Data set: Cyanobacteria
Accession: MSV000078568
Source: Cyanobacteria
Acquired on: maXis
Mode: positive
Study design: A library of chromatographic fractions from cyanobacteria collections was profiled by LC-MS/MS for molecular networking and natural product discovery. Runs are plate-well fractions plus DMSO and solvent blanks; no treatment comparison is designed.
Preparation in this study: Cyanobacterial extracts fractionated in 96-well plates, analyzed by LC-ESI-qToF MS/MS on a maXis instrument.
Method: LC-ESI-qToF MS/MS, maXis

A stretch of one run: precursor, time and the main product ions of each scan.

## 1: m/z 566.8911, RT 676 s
-----
#1 362.922: 100
#2 294.934: 69
#3 158.962: 65
#4 564.493: 53
#5 430.908: 51
#6 546.498: 49
#7 565.354: 49
#8 313.170: 46
#9 226.949: 42
#10 564.600: 40
#11 384.870: 33
#12 327.199: 31
#13 90.978: 30
#14 444.261: 30
-----

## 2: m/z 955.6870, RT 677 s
-----
#1 955.684: 100
#2 522.594: 21
#3 349.203: 11
#4 699.445: 10
#5 629.475: 10
#6 523.594: 7
#7 643.456: 7
#8 508.584: 7
#9 335.215: 5
#10 226.957: 4
#11 350.202: 4
#12 644.450: 4
#13 494.557: 3
#14 953.609: 3
-----

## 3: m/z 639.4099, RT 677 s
-----
#1 639.407: 100
#2 569.313: 12
#3 381.201: 9
#4 401.955: 7
#5 375.188: 7
#6 413.244: 7
#7 637.434: 7
#8 382.154: 7
#9 340.304: 6
#10 295.191: 6
#11 618.417: 6
#12 270.224: 6
#13 433.882: 6
#14 213.036: 6
-----

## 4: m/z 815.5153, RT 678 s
-----
#1 815.514: 100
#2 388.219: 12
#3 200.953: 11
#4 226.952: 11
#5 145.110: 11
#6 364.204: 10
#7 640.341: 10
#8 367.321: 10
#9 813.492: 10
#10 300.969: 10
#11 281.132: 9
#12 243.114: 9
#13 184.887: 9
#14 254.047: 9
-----

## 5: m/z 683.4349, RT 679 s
-----
#1 683.433: 100
#2 681.422: 14
#3 205.077: 8
#4 681.466: 8
#5 278.247: 7
#6 313.166: 7
#7 317.144: 7
#8 620.494: 7
#9 429.252: 6
#10 190.167: 6
#11 377.176: 6
#12 153.090: 6
#13 329.946: 6
#14 333.157: 6
-----

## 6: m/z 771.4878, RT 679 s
-----
#1 771.489: 100
#2 226.948: 29
#3 498.898: 19
#4 769.514: 16
#5 362.929: 15
#6 769.486: 13
#7 227.955: 12
#8 566.889: 12
#9 754.473: 11
#10 768.567: 10
#11 567.889: 10
#12 502.345: 9
#13 768.484: 9
#14 158.968: 8
-----

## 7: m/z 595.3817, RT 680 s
-----
#1 595.380: 100
#2 226.951: 11
#3 284.302: 10
#4 525.282: 9
#5 526.296: 9
#6 593.379: 8
#7 362.926: 8
#8 592.641: 8
#9 593.453: 7
#10 456.828: 6
#11 549.415: 6
#12 293.220: 6
#13 256.975: 6
#14 593.517: 5
-----

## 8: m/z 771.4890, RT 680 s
-----
#1 771.483: 100
#2 226.950: 50
#3 566.886: 26
#4 769.550: 22
#5 158.960: 16
#6 567.899: 12
#7 768.525: 11
#8 634.871: 11
#9 362.925: 10
#10 301.201: 8
#11 265.897: 8
#12 469.932: 8
#13 364.223: 8
#14 405.290: 8
-----

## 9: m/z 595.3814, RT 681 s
-----
#1 595.381: 100
#2 525.289: 17
#3 593.459: 14
#4 509.300: 11
#5 362.929: 11
#6 215.083: 10
#7 526.286: 10
#8 226.950: 10
#9 369.224: 9
#10 593.439: 9
#11 592.626: 8
#12 320.866: 8
#13 294.138: 7
#14 593.395: 7
-----

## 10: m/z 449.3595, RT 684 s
-----
#1 449.359: 100
#2 226.947: 4
#3 243.943: 4
#4 446.777: 4
#5 447.149: 3
#6 321.158: 3
#7 137.136: 3
#8 348.240: 3
#9 184.203: 3
#10 327.250: 3
#11 163.031: 3
#12 447.326: 3
#13 64.884: 3
#14 141.122: 3
-----

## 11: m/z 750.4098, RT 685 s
-----
#1 709.380: 100
#2 711.378: 45
#3 710.382: 41
#4 712.381: 20
#5 693.349: 6
#6 713.380: 5
-----

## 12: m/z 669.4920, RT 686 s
-----
#1 669.492: 100
#2 667.396: 26
#3 173.078: 13
#4 226.949: 11
#5 666.706: 11
#6 265.957: 8
#7 362.923: 8
#8 208.008: 8
#9 141.048: 7
#10 158.972: 7
#11 401.943: 6
#12 185.133: 6
#13 122.096: 6
#14 113.021: 6
-----

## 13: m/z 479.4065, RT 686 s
-----
#1 479.406: 100
#2 441.289: 10
#3 256.294: 7
#4 394.208: 6
#5 194.161: 6
#6 109.026: 6
#7 477.222: 6
#8 200.062: 6
#9 447.397: 6
#10 150.032: 5
#11 413.230: 5
#12 129.047: 5
#13 258.283: 5
#14 151.114: 5
-----

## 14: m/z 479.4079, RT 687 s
-----
#1 479.406: 100
#2 477.221: 6
#3 441.290: 6
#4 477.290: 4
#5 442.308: 3
#6 476.388: 3
#7 207.105: 2
#8 233.111: 2
#9 474.305: 2
#10 288.184: 2
#11 440.966: 2
#12 459.275: 2
#13 197.109: 2
#14 476.299: 2
-----

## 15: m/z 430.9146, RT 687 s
-----
#1 226.950: 100
#2 429.314: 20
#3 429.283: 20
#4 158.965: 17
#5 165.088: 14
#6 183.130: 11
#7 350.240: 10
#8 143.084: 10
#9 185.114: 9
#10 250.005: 9
#11 362.254: 9
#12 247.068: 9
#13 312.295: 8
#14 385.343: 8
-----

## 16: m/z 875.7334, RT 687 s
-----
#1 449.357: 100
#2 450.367: 29
#3 265.956: 12
#4 494.569: 10
#5 226.951: 10
#6 453.521: 9
#7 871.674: 9
#8 455.308: 8
#9 605.904: 8
#10 873.681: 8
#11 402.957: 7
#12 771.563: 6
#13 181.050: 6
#14 873.609: 6
-----

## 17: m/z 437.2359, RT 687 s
-----
#1 437.235: 100
#2 435.085: 8
#3 434.246: 7
#4 435.284: 7
#5 433.198: 6
#6 215.092: 6
#7 200.192: 6
#8 254.290: 6
#9 301.176: 5
#10 419.423: 5
#11 371.165: 5
#12 395.337: 5
#13 434.284: 5
#14 320.858: 5
-----

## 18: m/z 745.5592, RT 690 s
-----
#1 709.377: 100
#2 745.556: 14
#3 710.379: 13
#4 693.342: 8
-----

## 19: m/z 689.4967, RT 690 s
-----
#1 689.494: 100
#2 687.390: 12
#3 522.587: 11
#4 687.477: 8
#5 686.447: 8
#6 261.002: 7
#7 455.333: 7
#8 583.436: 7
#9 601.405: 7
#10 158.020: 7
#11 348.183: 7
#12 301.203: 6
#13 449.288: 6
#14 549.359: 6
-----

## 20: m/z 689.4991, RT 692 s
-----
#1 689.495: 100
#2 226.947: 27
#3 686.442: 10
#4 687.546: 10
#5 687.401: 9
#6 291.195: 9
#7 420.881: 9
#8 147.121: 8
#9 687.501: 8
#10 518.757: 8
#11 133.080: 7
#12 160.971: 7
#13 236.178: 7
#14 245.107: 7
-----

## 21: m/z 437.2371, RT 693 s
-----
#1 437.237: 100
#2 434.298: 13
#3 435.232: 7
#4 252.868: 4
#5 379.366: 4
#6 335.218: 4
#7 129.987: 4
#8 435.148: 4
#9 304.711: 4
#10 305.006: 4
#11 162.998: 4
#12 372.171: 4
#13 371.158: 4
#14 300.038: 3
-----

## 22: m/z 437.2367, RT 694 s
-----
#1 437.238: 100
#2 434.213: 6
#3 435.299: 5
#4 434.285: 4
#5 95.084: 4
#6 305.142: 4
#7 371.163: 4
#8 121.087: 4
#9 219.098: 4
#10 273.145: 3
#11 190.134: 3
#12 435.364: 3
#13 363.210: 3
#14 303.139: 3
-----

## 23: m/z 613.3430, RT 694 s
-----
#1 613.344: 100
#2 611.427: 20
#3 611.469: 19
#4 610.410: 15
#5 609.335: 13
#6 150.050: 12
#7 254.142: 12
#8 381.214: 12
#9 398.671: 12
#10 286.006: 11
#11 329.198: 11
#12 610.490: 11
#13 281.056: 11
#14 392.942: 11
-----

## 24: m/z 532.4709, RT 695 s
-----
#1 532.470: 100
#2 530.524: 58
#3 226.951: 16
#4 529.309: 8
#5 398.359: 7
#6 529.822: 5
#7 265.958: 5
#8 402.235: 5
#9 273.108: 5
#10 122.100: 5
#11 529.427: 5
#12 530.460: 5
#13 352.358: 5
#14 217.108: 4
-----

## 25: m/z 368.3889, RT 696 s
-----
#1 368.388: 100
#2 312.321: 15
#3 139.072: 11
#4 129.985: 9
#5 256.266: 9
#6 187.061: 8
#7 287.151: 8
#8 314.339: 8
#9 195.092: 8
#10 366.403: 7
#11 313.332: 7
#12 354.362: 7
#13 349.355: 7
#14 171.061: 7
-----

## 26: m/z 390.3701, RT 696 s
-----
#1 390.368: 100
#2 371.250: 22
#3 185.101: 16
#4 136.121: 13
#5 387.080: 13
#6 388.390: 12
#7 371.215: 8
-----

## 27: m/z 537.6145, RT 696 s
-----
#1 537.612: 100
#2 535.326: 66
#3 535.479: 54
#4 226.947: 43
#5 534.475: 37
#6 534.415: 37
#7 494.517: 32
#8 535.828: 31
#9 249.109: 30
#10 493.547: 29
#11 327.953: 28
#12 171.103: 27
#13 265.963: 27
#14 494.581: 25
-----

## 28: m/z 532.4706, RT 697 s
-----
#1 532.467: 100
#2 530.527: 37
#3 529.313: 11
#4 253.106: 11
#5 226.950: 9
#6 529.388: 5
#7 133.085: 5
#8 199.095: 5
#9 386.110: 5
#10 530.818: 5
#11 313.084: 4
#12 352.311: 4
#13 178.050: 4
#14 530.431: 4
-----

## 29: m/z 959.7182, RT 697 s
-----
#1 959.713: 100
#2 956.685: 57
#3 955.688: 51
#4 494.560: 30
#5 226.955: 22
#6 523.601: 17
#7 522.608: 17
#8 629.466: 15
#9 647.490: 13
#10 643.436: 13
#11 253.140: 12
#12 495.566: 12
#13 957.670: 12
#14 95.084: 11
-----

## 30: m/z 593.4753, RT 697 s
-----
#1 593.473: 100
#2 525.286: 22
#3 591.431: 17
#4 590.652: 12
#5 256.268: 12
#6 224.205: 12
#7 270.276: 10
#8 347.174: 10
#9 226.956: 10
#10 130.164: 9
#11 558.532: 9
#12 184.887: 9
#13 287.144: 9
#14 255.278: 9
-----

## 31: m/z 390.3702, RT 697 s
-----
#1 390.368: 100
#2 388.250: 16
#3 371.225: 15
#4 221.144: 12
#5 262.168: 12
#6 364.071: 11
#7 225.107: 11
#8 197.976: 10
#9 302.117: 10
#10 252.875: 9
#11 341.928: 9
#12 265.157: 9
#13 304.144: 9
#14 331.165: 9
-----

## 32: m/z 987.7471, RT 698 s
-----
#1 987.744: 100
#2 494.569: 32
#3 985.677: 24
#4 522.593: 23
#5 226.950: 17
#6 167.063: 14
#7 215.028: 14
#8 201.069: 12
#9 532.470: 12
#10 671.535: 12
#11 983.821: 12
#12 349.210: 12
#13 430.906: 11
#14 985.590: 11
-----

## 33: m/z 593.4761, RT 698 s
-----
#1 593.474: 100
#2 525.284: 32
#3 538.591: 30
#4 184.890: 17
#5 287.225: 17
#6 310.354: 17
#7 576.531: 16
#8 591.456: 16
#9 282.335: 15
#10 377.248: 15
#11 349.176: 14
#12 488.835: 14
#13 378.165: 14
#14 129.983: 13
-----

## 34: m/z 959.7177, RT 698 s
-----
#1 959.712: 100
#2 955.685: 35
#3 956.687: 28
#4 353.234: 21
#5 957.693: 19
#6 494.562: 19
#7 522.600: 18
#8 495.570: 16
#9 957.643: 16
#10 430.914: 15
#11 452.521: 14
#12 957.591: 14
#13 523.598: 12
#14 524.349: 12
-----

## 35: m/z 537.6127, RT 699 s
-----
#1 535.331: 100
#2 265.960: 61
#3 494.529: 61
#4 129.990: 58
#5 125.110: 52
#6 158.961: 50
#7 270.309: 50
#8 284.292: 50
#9 268.293: 47
#10 271.246: 45
#11 282.323: 45
#12 184.893: 44
#13 257.152: 44
#14 492.565: 44
-----

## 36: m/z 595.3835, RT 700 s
-----
#1 595.381: 100
#2 593.471: 24
#3 362.915: 9
#4 226.952: 9
#5 593.352: 7
#6 509.263: 6
#7 525.287: 6
#8 592.387: 6
#9 270.244: 6
#10 526.292: 6
#11 592.642: 5
#12 456.832: 5
#13 252.878: 5
#14 592.446: 4
-----

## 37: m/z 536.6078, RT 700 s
-----
#1 536.606: 100
#2 265.960: 23
#3 492.549: 20
#4 494.523: 18
#5 533.359: 14
#6 533.469: 13
#7 394.920: 12
#8 533.405: 11
#9 413.182: 11
#10 534.366: 11
#11 401.948: 10
#12 533.297: 10
#13 140.142: 10
#14 211.149: 10
-----

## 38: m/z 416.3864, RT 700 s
-----
#1 416.387: 100
#2 349.180: 25
#3 382.956: 11
#4 384.203: 10
#5 121.045: 9
#6 333.160: 8
#7 351.150: 8
#8 206.198: 8
#9 318.329: 8
#10 414.257: 8
#11 148.096: 8
#12 303.013: 8
#13 309.208: 8
#14 158.967: 8
-----

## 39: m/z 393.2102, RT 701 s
-----
#1 393.209: 100
#2 391.186: 9
#3 279.246: 6
#4 100.092: 6
#5 212.197: 6
#6 186.180: 6
#7 142.126: 6
#8 170.148: 6
#9 158.968: 5
#10 105.064: 5
#11 354.371: 5
#12 90.978: 5
#13 282.278: 5
#14 377.259: 5
-----

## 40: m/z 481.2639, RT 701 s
-----
#1 481.260: 100
#2 442.301: 7
#3 395.140: 6
#4 266.192: 6
#5 478.543: 6
#6 158.990: 5
#7 419.134: 5
#8 293.189: 5
#9 127.146: 5
#10 441.292: 5
#11 178.175: 5
#12 270.312: 5
#13 343.243: 5
#14 421.317: 5
-----

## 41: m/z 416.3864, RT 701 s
-----
#1 416.385: 100
#2 226.956: 13
#3 149.022: 10
#4 386.367: 9
#5 211.028: 9
#6 264.127: 9
#7 371.226: 9
#8 209.115: 8
#9 259.275: 8
#10 232.094: 7
#11 247.127: 7
#12 349.173: 7
#13 414.250: 7
#14 413.371: 7
-----

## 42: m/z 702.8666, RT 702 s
-----
#1 226.951: 100
#2 430.911: 94
#3 498.891: 38
#4 158.961: 33
#5 362.916: 31
#6 699.548: 23
#7 90.974: 21
#8 700.537: 20
#9 699.394: 20
#10 485.167: 20
#11 699.440: 20
#12 700.482: 19
#13 137.059: 18
#14 337.182: 18
-----

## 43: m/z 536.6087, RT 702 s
-----
#1 536.606: 100
#2 270.243: 13
#3 521.609: 12
#4 534.846: 11
#5 265.961: 10
#6 533.460: 9
#7 492.545: 9
#8 409.190: 9
#9 403.321: 9
#10 527.361: 9
#11 107.085: 8
#12 243.819: 8
#13 270.322: 8
#14 467.195: 8
-----

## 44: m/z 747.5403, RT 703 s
-----
#1 747.537: 100
#2 709.380: 42
#3 710.384: 23
#4 711.374: 17
#5 494.562: 6
#6 745.558: 6
#7 744.557: 5
#8 129.996: 4
#9 729.222: 3
#10 745.821: 3
#11 600.049: 3
#12 216.159: 3
#13 141.075: 3
#14 683.945: 3
-----

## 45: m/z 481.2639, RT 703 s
-----
#1 481.260: 100
#2 205.082: 9
#3 441.294: 7
#4 311.200: 6
#5 465.528: 6
#6 460.317: 5
#7 442.300: 5
#8 479.176: 5
#9 478.527: 5
#10 479.298: 5
#11 433.339: 5
#12 440.415: 5
#13 270.309: 5
#14 479.516: 4
-----

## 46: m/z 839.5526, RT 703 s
-----
#1 839.550: 100
#2 226.950: 38
#3 707.504: 21
#4 771.495: 14
#5 566.888: 14
#6 708.518: 13
#7 837.576: 12
#8 467.309: 10
#9 362.920: 9
#10 835.615: 8
#11 363.216: 8
#12 522.593: 8
#13 702.861: 8
#14 430.919: 7
-----

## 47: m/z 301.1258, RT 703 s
-----
#1 301.125: 100
#2 129.985: 20
#3 160.209: 14
#4 185.895: 12
#5 184.890: 11
#6 229.033: 11
#7 211.060: 10
#8 299.137: 10
#9 236.996: 9
#10 206.153: 8
#11 265.206: 8
#12 283.212: 8
#13 299.179: 8
#14 165.004: 8
-----

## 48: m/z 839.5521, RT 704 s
-----
#1 839.550: 100
#2 226.950: 12
#3 211.204: 10
#4 708.511: 10
#5 837.552: 9
#6 362.930: 7
#7 634.873: 6
#8 707.507: 6
#9 430.911: 5
#10 566.888: 5
#11 371.213: 4
#12 257.095: 4
#13 314.272: 4
#14 498.906: 4
-----

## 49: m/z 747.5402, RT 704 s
-----
#1 747.539: 100
#2 709.385: 54
#3 710.386: 16
#4 745.553: 15
#5 711.379: 10
#6 226.945: 6
#7 745.422: 5
#8 681.463: 4
#9 285.122: 4
#10 155.107: 4
#11 402.152: 4
#12 693.344: 4
#13 702.534: 4
#14 325.066: 4
-----

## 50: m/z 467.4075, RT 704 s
-----
#1 467.406: 100
#2 265.963: 12
#3 464.308: 9
#4 289.189: 8
#5 424.380: 8
#6 464.506: 7
#7 361.006: 7
#8 362.194: 7
#9 464.787: 6
#10 464.401: 6
#11 434.236: 6
#12 296.344: 6
#13 174.860: 6
#14 226.942: 6
-----

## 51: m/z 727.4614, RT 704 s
-----
#1 727.461: 100
#2 725.462: 16
#3 685.438: 16
#4 226.953: 13
#5 686.439: 12
#6 528.337: 10
#7 724.483: 10
#8 462.237: 9
#9 684.514: 9
#10 206.139: 9
#11 692.437: 9
#12 725.417: 9
#13 215.031: 8
#14 119.084: 8
-----

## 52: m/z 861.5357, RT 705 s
-----
#1 859.536: 100
#2 861.539: 81
#3 859.629: 29
#4 299.069: 19
#5 226.950: 17
#6 469.283: 15
#7 859.694: 15
#8 747.504: 15
#9 858.677: 12
#10 217.100: 12
#11 857.675: 12
#12 282.312: 11
#13 522.591: 11
#14 537.293: 11
-----

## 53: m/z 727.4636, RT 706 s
-----
#1 727.460: 100
#2 725.504: 22
#3 685.433: 19
#4 686.414: 13
#5 725.419: 12
#6 255.002: 10
#7 681.481: 9
#8 355.277: 9
#9 715.975: 9
#10 252.893: 8
#11 166.077: 8
#12 269.155: 8
#13 648.289: 8
#14 657.576: 8
-----

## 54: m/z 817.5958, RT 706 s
-----
#1 817.592: 100
#2 815.513: 100
#3 261.106: 25
#4 226.951: 23
#5 387.219: 23
#6 591.498: 20
#7 522.592: 18
#8 386.196: 17
#9 815.640: 17
#10 240.150: 11
#11 411.267: 11
#12 347.847: 11
#13 290.252: 10
#14 299.129: 10
-----

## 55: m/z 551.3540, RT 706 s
-----
#1 551.354: 100
#2 508.542: 52
#3 481.266: 31
#4 509.547: 20
#5 282.317: 17
#6 482.267: 17
#7 548.591: 14
#8 549.348: 13
#9 504.417: 13
#10 130.162: 12
#11 510.546: 12
#12 303.163: 12
#13 155.067: 11
#14 419.143: 11
-----

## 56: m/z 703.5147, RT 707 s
-----
#1 703.510: 100
#2 701.534: 16
#3 430.910: 16
#4 226.949: 11
#5 362.927: 7
#6 701.394: 6
#7 566.886: 4
#8 158.966: 3
#9 701.661: 3
#10 639.414: 3
#11 631.433: 3
#12 441.292: 3
#13 431.911: 2
#14 585.459: 2
-----

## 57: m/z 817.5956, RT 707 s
-----
#1 815.513: 100
#2 817.599: 83
#3 522.599: 15
#4 226.956: 13
#5 523.602: 13
#6 442.367: 11
#7 494.569: 11
#8 745.413: 10
#9 277.155: 10
#10 287.123: 10
#11 372.217: 9
#12 208.101: 9
#13 242.107: 9
#14 262.116: 9
-----

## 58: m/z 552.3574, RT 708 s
-----
#1 508.544: 100
#2 550.626: 55
#3 552.359: 50
#4 509.543: 41
#5 482.265: 27
#6 481.265: 21
#7 549.477: 17
#8 510.547: 14
#9 511.571: 13
#10 451.237: 13
#11 254.253: 12
#12 312.937: 12
#13 365.337: 12
#14 158.965: 12
-----

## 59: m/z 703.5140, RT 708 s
-----
#1 703.512: 100
#2 430.913: 13
#3 701.534: 11
#4 226.951: 9
#5 362.924: 5
#6 498.901: 5
#7 566.886: 4
#8 158.965: 4
#9 701.391: 3
#10 205.083: 3
#11 432.921: 2
#12 601.362: 2
#13 363.938: 2
#14 431.913: 2
-----

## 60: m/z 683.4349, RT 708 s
-----
#1 683.433: 100
#2 681.525: 31
#3 680.458: 9
#4 613.324: 8
#5 221.081: 7
#6 225.051: 7
#7 422.164: 7
#8 311.179: 7
#9 598.335: 7
#10 383.272: 6
#11 446.897: 6
#12 447.920: 6
#13 278.200: 6
#14 59.944: 6
-----

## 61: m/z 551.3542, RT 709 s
-----
#1 551.356: 100
#2 508.545: 68
#3 509.541: 32
#4 481.262: 28
#5 549.477: 16
#6 360.166: 15
#7 544.381: 14
#8 456.401: 13
#9 549.178: 13
#10 98.032: 11
#11 135.078: 11
#12 286.272: 11
#13 226.253: 11
#14 482.266: 11
-----

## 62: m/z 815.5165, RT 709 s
-----
#1 815.516: 100
#2 387.209: 19
#3 812.547: 16
#4 813.725: 15
#5 813.568: 14
#6 468.376: 13
#7 317.190: 12
#8 386.202: 12
#9 372.224: 12
#10 438.176: 12
#11 583.246: 12
#12 226.951: 11
#13 275.127: 11
#14 371.218: 11
-----

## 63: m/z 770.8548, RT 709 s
-----
#1 226.950: 100
#2 362.923: 50
#3 430.918: 42
#4 566.889: 42
#5 498.903: 34
#6 702.853: 26
#7 767.645: 25
#8 729.507: 24
#9 767.489: 24
#10 477.396: 23
#11 736.512: 22
#12 567.897: 22
#13 199.993: 21
#14 200.097: 21
-----

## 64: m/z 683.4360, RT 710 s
-----
#1 683.433: 100
#2 681.524: 38
#3 275.138: 7
#4 494.575: 6
#5 398.385: 6
#6 217.094: 6
#7 634.413: 6
#8 447.916: 6
#9 265.151: 6
#10 429.080: 6
#11 362.933: 5
#12 602.862: 5
#13 96.051: 5
#14 209.113: 5
-----

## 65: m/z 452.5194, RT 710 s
-----
#1 452.519: 100
#2 413.269: 7
#3 449.206: 6
#4 450.399: 5
#5 182.930: 5
#6 228.272: 5
#7 138.974: 4
#8 449.362: 4
#9 450.299: 4
#10 239.161: 4
#11 385.243: 4
#12 393.200: 4
#13 250.188: 4
#14 158.950: 4
-----

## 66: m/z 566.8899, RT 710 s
-----
#1 226.951: 100
#2 430.915: 64
#3 158.964: 61
#4 362.926: 56
#5 522.556: 36
#6 564.608: 36
#7 564.366: 22
#8 510.564: 21
#9 565.350: 19
#10 498.896: 17
#11 226.987: 17
#12 422.454: 16
#13 493.312: 15
#14 522.510: 14
-----

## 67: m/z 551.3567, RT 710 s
-----
#1 551.355: 100
#2 481.254: 24
#3 508.544: 19
#4 548.421: 14
#5 549.470: 11
#6 509.546: 8
#7 549.278: 8
#8 182.159: 7
#9 478.009: 7
#10 226.963: 6
#11 549.338: 6
#12 175.146: 6
#13 355.149: 6
#14 467.158: 5
-----

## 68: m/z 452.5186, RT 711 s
-----
#1 452.519: 100
#2 253.175: 4
#3 419.759: 4
#4 373.163: 4
#5 394.205: 4
#6 449.288: 4
#7 307.155: 3
#8 207.092: 3
#9 111.117: 3
#10 174.994: 3
#11 412.362: 3
#12 256.304: 3
#13 226.942: 3
#14 351.144: 3
-----

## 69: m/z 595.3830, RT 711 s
-----
#1 595.379: 100
#2 525.296: 14
#3 226.947: 13
#4 592.416: 12
#5 548.266: 10
#6 592.650: 10
#7 538.588: 9
#8 593.513: 8
#9 499.223: 8
#10 525.235: 8
#11 314.347: 8
#12 182.151: 7
#13 245.071: 7
#14 323.979: 7
-----

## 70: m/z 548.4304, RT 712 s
-----
#1 481.267: 100
#2 548.424: 98
#3 226.951: 83
#4 545.534: 65
#5 545.543: 62
#6 492.554: 57
#7 235.794: 52
#8 545.354: 50
#9 464.522: 49
#10 546.498: 47
#11 352.271: 46
#12 513.325: 46
#13 146.965: 45
#14 158.960: 44
-----

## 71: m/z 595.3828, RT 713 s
-----
#1 595.382: 100
#2 525.288: 21
#3 226.951: 13
#4 362.918: 11
#5 593.361: 10
#6 254.285: 9
#7 442.532: 9
#8 241.061: 9
#9 464.516: 9
#10 538.602: 9
#11 593.418: 8
#12 320.784: 8
#13 424.231: 8
#14 251.139: 8
-----

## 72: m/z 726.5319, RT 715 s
-----
#1 726.523: 100
#2 685.429: 87
#3 681.465: 54
#4 686.432: 49
#5 682.467: 39
#6 119.084: 38
#7 687.422: 24
#8 226.949: 21
#9 724.433: 19
#10 685.502: 17
#11 424.360: 16
#12 122.104: 16
#13 245.115: 16
#14 456.853: 16
-----

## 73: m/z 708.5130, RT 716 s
-----
#1 495.266: 100
#2 551.326: 76
#3 708.510: 73
#4 663.451: 70
#5 664.457: 32
#6 496.269: 30
#7 439.199: 30
#8 552.328: 26
#9 607.383: 25
#10 383.140: 18
#11 665.453: 12
#12 553.339: 11
#13 608.390: 10
#14 497.290: 10
-----

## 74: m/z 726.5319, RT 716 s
-----
#1 685.433: 100
#2 686.435: 51
#3 687.440: 10
#4 119.083: 9
#5 681.467: 8
#6 724.566: 5
#7 413.312: 5
-----

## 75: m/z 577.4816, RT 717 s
-----
#1 577.480: 100
#2 575.379: 19
#3 282.317: 17
#4 226.951: 12
#5 574.519: 11
#6 374.916: 9
#7 315.147: 8
#8 199.061: 8
#9 574.352: 8
#10 170.161: 7
#11 256.096: 7
#12 149.134: 7
#13 575.498: 7
#14 422.362: 7
-----

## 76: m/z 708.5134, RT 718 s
-----
#1 495.386: 100
#2 663.615: 69
#3 551.461: 45
#4 496.391: 40
#5 664.617: 24
#6 439.310: 18
#7 440.311: 18
#8 607.538: 18
#9 552.464: 17
#10 665.620: 8
#11 497.391: 8
#12 383.233: 6
#13 608.542: 4
-----

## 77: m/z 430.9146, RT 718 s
-----
#1 227.005: 100
#2 429.275: 21
#3 417.359: 11
#4 237.078: 11
#5 361.331: 11
#6 401.283: 10
#7 415.353: 10
#8 362.145: 9
#9 297.070: 9
#10 429.324: 9
#11 180.996: 9
#12 429.352: 8
#13 149.063: 8
#14 184.937: 8
-----

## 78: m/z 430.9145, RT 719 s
-----
#1 227.061: 100
#2 159.046: 14
#3 229.063: 14
#4 184.974: 12
#5 160.202: 9
#6 319.031: 9
#7 428.434: 8
#8 363.087: 8
#9 243.236: 7
#10 259.206: 7
#11 363.113: 7
#12 91.018: 7
#13 363.341: 7
#14 123.108: 7
-----

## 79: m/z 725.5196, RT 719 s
-----
#1 685.770: 100
#2 686.773: 50
#3 687.777: 11
-----

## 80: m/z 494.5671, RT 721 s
-----
#1 227.063: 100
#2 150.915: 31
#3 213.752: 30
#4 315.861: 27
#5 472.081: 25
#6 318.947: 24
#7 100.111: 23
#8 325.074: 23
#9 461.137: 23
#10 173.214: 23
#11 491.555: 22
#12 492.073: 22
#13 169.128: 21
#14 177.198: 21
-----

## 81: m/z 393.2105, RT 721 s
-----
#1 159.046: 100
#2 227.063: 93
#3 257.198: 85
#4 391.434: 55
#5 391.352: 38
#6 390.423: 34
-----

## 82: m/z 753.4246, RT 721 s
-----
#1 685.768: 100
#2 686.778: 57
#3 687.778: 15
#4 709.728: 12
#5 751.859: 12
#6 94.108: 10
#7 751.916: 9
#8 424.977: 9
#9 711.733: 9
#10 688.769: 7
#11 363.112: 7
#12 574.779: 7
#13 683.844: 7
#14 480.754: 7
-----

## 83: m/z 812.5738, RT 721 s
-----
#1 606.194: 100
#2 227.061: 89
#3 288.275: 83
#4 135.170: 65
#5 707.844: 62
#6 494.797: 61
#7 485.520: 57
#8 153.126: 55
#9 685.286: 55
#10 669.829: 54
#11 810.966: 54
#12 387.408: 53
#13 388.427: 53
#14 679.841: 53
-----

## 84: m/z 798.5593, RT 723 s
-----
#1 136.178: 100
#2 137.179: 18
#3 567.172: 8
#4 464.002: 8
#5 106.115: 7
#6 728.832: 7
#7 463.511: 7
#8 795.898: 7
#9 796.904: 6
#10 795.817: 6
#11 556.744: 6
#12 635.984: 6
#13 122.156: 6
#14 121.147: 6
-----

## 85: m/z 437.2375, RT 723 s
-----
#1 134.084: 100
#2 269.101: 100
#3 301.325: 92
#4 371.328: 88
#5 369.271: 86
#6 435.510: 86
#7 366.315: 82
#8 315.278: 80
#9 324.377: 76
#10 435.413: 74
#11 217.211: 73
#12 353.307: 73
-----

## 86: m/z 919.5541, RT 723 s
-----
#1 257.225: 100
#2 259.206: 36
#3 261.257: 30
#4 258.227: 29
#5 257.254: 17
#6 591.551: 16
#7 678.621: 10
#8 259.243: 8
#9 257.311: 7
#10 523.872: 7
#11 685.768: 6
#12 258.301: 6
#13 186.802: 5
#14 235.231: 5
-----

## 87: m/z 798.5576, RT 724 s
-----
#1 136.178: 100
#2 227.062: 21
#3 137.181: 16
#4 134.177: 12
#5 499.144: 9
#6 723.892: 9
#7 795.963: 9
#8 432.859: 8
#9 134.160: 8
#10 135.066: 8
#11 796.915: 8
#12 431.131: 7
#13 389.031: 7
#14 463.996: 7
-----

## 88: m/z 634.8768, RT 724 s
-----
#1 227.063: 100
#2 363.106: 41
#3 159.040: 41
#4 431.121: 25
#5 617.735: 22
#6 432.116: 19
#7 133.150: 19
#8 457.459: 18
#9 567.172: 17
#10 569.589: 17
#11 259.034: 16
#12 572.152: 16
#13 563.560: 16
#14 563.792: 16
-----

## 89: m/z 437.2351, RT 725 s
-----
#1 301.108: 100
#2 435.435: 65
#3 184.979: 62
#4 183.202: 55
#5 305.337: 53
#6 371.338: 52
#7 172.151: 49
#8 341.369: 48
#9 406.429: 47
#10 422.515: 45
#11 287.283: 44
#12 435.511: 44
#13 253.006: 43
#14 348.393: 43
-----

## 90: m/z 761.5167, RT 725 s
-----
#1 713.896: 100
#2 759.941: 69
#3 685.770: 35
#4 714.897: 35
#5 715.898: 27
#6 757.820: 26
#7 744.884: 22
#8 712.877: 21
#9 551.584: 19
#10 522.855: 18
#11 159.044: 16
#12 318.309: 15
#13 703.891: 15
#14 353.218: 15
-----

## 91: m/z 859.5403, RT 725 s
-----
#1 201.169: 100
#2 685.744: 85
#3 581.735: 42
#4 479.586: 37
#5 431.151: 36
#6 857.952: 36
#7 227.057: 33
#8 500.140: 33
#9 585.747: 32
#10 584.158: 31
#11 531.561: 29
#12 807.075: 29
#13 318.316: 28
#14 351.346: 28
-----
